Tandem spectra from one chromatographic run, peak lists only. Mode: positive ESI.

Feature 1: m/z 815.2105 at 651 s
strong (>30%): 299.0636 355.0710
medium (5-30%): 149.0443 150.0468 167.0583 221.0832 225.0447 239.0982 281.0484 282.0504 285.0093 300.0644 341.0178 356.0759 357.0729 359.0337 415.0395 429.0947

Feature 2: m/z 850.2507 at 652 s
strong (>30%): 299.0634 355.0702 356.0726 359.0291 371.1009
medium (5-30%): 223.0642 281.0518 285.0092 297.0826 300.0635 341.0193 357.0686 360.0297 372.1021 373.0949 429.0891 430.0923 445.1194

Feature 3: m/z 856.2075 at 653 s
strong (>30%): 355.0722 356.0707 357.0693 856.2064
medium (5-30%): 223.0625 285.0088 286.0095 299.0614 300.0634 301.0608 358.0677 359.0305 360.0303 361.0294 372.1039 373.1011 430.0905 431.0894

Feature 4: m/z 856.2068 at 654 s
strong (>30%): 299.0627 355.0719 356.0708 357.0684 373.0998 856.2045
medium (5-30%): 223.0651 285.0107 300.0585 301.0598 358.0665 359.0316 361.0304 372.0981 429.0921 430.0922 431.0910 447.1171

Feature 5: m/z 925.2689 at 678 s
strong (>30%): 299.0617 355.0703 356.0726 359.0291 371.1023 429.0894
medium (5-30%): 223.0645 281.0514 285.0117 300.0618 341.0183 357.0679 360.0304 372.1030 373.0977 430.0903 431.0898 445.1190

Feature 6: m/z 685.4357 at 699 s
strong (>30%): 685.4352

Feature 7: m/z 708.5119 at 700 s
strong (>30%): 495.2695 551.3294 552.3348 607.3904 608.3927 663.4554 664.4583
medium (5-30%): 439.2071 496.2686 553.3439 609.4013 665.4620
weak (<5%): 216.9231 311.1438 440.2059 497.2854 498.2653 607.3151

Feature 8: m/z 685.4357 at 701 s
strong (>30%): 685.4357

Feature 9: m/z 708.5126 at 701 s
strong (>30%): 495.2668 551.3287 552.3321 607.3907 608.3989 663.4515 664.4598
medium (5-30%): 439.2054 496.2698 497.2668 553.3336 609.3973 665.4583
weak (<5%): 175.0326 200.9498 361.1071 440.2089 608.3267

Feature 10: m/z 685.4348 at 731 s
strong (>30%): 685.4368
medium (5-30%): 123.0405 158.9653 216.9225 226.9549
weak (<5%): 90.9768 156.9522 156.9878 217.0791 258.0367 313.0696 683.4274

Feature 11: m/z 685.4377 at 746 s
strong (>30%): 685.4318
medium (5-30%): 158.9613 216.9248 226.9515 309.1605 331.1576
weak (<5%): 132.9868 175.0403 197.0797

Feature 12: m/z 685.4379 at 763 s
strong (>30%): 685.4368
medium (5-30%): 90.9771 123.0403 158.9650 175.0343 191.0261 221.1154 226.9500 357.1344
weak (<5%): 107.9659 163.0766 213.0110 255.1240 683.5793

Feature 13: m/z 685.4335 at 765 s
strong (>30%): 685.4371
medium (5-30%): 90.9767 132.9888 158.9640 216.9227 226.9539
weak (<5%): 135.0038 175.0338 209.0789 285.9612 355.1729 683.3837 683.6269

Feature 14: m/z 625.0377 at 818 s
strong (>30%): 622.0287
medium (5-30%): 540.0063 623.0315
weak (<5%): 331.9546 393.9710 413.9778 415.9743 455.9879 475.9938 477.9907 541.0083 558.0163

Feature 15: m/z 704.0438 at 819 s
strong (>30%): 644.0101
medium (5-30%): 83.0223 602.0172 622.0189 622.0548 645.0113 685.9691

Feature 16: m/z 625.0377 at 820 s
strong (>30%): 622.0292
medium (5-30%): 540.0067 623.0322
weak (<5%): 331.9554 393.9723 413.9781 415.9736 455.9875 475.9942 477.9892 541.0100 558.0173

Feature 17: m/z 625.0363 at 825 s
strong (>30%): 622.0292
medium (5-30%): 540.0065 623.0320
weak (<5%): 331.9534 393.9706 413.9772 415.9732 455.9888 475.9944 477.9890 541.0080 558.0178

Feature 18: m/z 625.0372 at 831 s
strong (>30%): 622.0290
medium (5-30%): 540.0060 623.0320
weak (<5%): 331.9552 393.9713 413.9775 415.9736 455.9890 475.9945 477.9901 541.0089 558.0173

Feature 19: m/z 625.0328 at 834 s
strong (>30%): 622.0291
medium (5-30%): 540.0065 623.0313
weak (<5%): 331.9554 351.9606 393.9714 413.9766 415.9734 455.9891 475.9937 477.9899 541.0099 558.0168

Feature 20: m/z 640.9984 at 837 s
strong (>30%): 602.0209
medium (5-30%): 518.0028

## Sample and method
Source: Homo sapiens
Instrument: maXis
Material: blood plasma
Extract: ethanol-water (9:1)
Method: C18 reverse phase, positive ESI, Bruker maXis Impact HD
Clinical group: healthy
Data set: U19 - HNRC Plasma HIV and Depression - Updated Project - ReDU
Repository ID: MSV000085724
